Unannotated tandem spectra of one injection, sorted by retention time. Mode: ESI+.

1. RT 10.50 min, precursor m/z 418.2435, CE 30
mz,intensity
88.1121,100
106.8458,87
196.7273,88

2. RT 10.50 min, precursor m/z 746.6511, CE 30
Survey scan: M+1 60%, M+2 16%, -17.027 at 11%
mz,intensity
107.6525,27
184.0740,100
365.6981,26
381.3028,27

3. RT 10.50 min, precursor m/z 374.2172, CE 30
mz,intensity
88.1113,96
121.1104,96
235.1909,89
261.8607,100

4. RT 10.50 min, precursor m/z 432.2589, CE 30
mz,intensity
88.1119,100
101.6192,35
146.4358,40
167.3198,35
386.7558,38

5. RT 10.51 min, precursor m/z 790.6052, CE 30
mz,intensity
86.0965,3
91.0542,2
93.0694,3
95.0855,5
109.1010,2
119.0849,3
121.1014,3
123.1175,2
135.1172,3
184.0730,100
363.2905,5
365.3042,4
405.3122,2
649.5178,21
650.5266,3
732.5524,3

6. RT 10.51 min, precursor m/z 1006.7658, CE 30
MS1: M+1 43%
mz,intensity
210.9595,57
340.3193,60
454.9259,56
619.8633,59
689.3023,63
1006.7649,100

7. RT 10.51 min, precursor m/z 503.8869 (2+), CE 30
mz,intensity
137.0639,78
303.1910,100

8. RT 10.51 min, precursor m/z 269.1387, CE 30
mz,intensity
54.6528,89
99.8853,80
113.5704,75
124.5965,80
209.5996,100
221.7295,80

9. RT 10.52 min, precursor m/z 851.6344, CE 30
mz,intensity
123.1168,23
184.0737,37
202.1064,10
358.2509,9
368.3515,100
402.2140,11
651.5340,15
701.7059,8
851.6331,57

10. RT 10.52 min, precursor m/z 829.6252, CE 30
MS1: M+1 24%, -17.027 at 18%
mz,intensity
125.0000,2
146.9815,35
184.0731,100
185.0759,11
415.4835,2
420.7738,2
439.0053,2
625.5168,10
647.5009,47
771.4830,16

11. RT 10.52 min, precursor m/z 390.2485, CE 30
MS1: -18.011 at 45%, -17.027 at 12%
mz,intensity
88.1120,13
122.9605,10
149.0230,100
167.0336,18

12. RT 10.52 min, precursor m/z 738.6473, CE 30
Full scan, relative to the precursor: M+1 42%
mz,intensity
86.0963,3
124.9997,1
184.0731,100
185.0760,1

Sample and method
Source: Caenorhabditis elegans
Instrument: Thermo Orbitrap ID-X Tribrid
Sample: method: positive mode lipidomics, C18; time: day 1 adult; medium: NGM plates with OP50, 51 mM NaCl; genotype: osm-8(dr170) ptr-23(dr180) double mutant; material: whole worms (day 1 adults); sample source: C.Elegans tissue
Study: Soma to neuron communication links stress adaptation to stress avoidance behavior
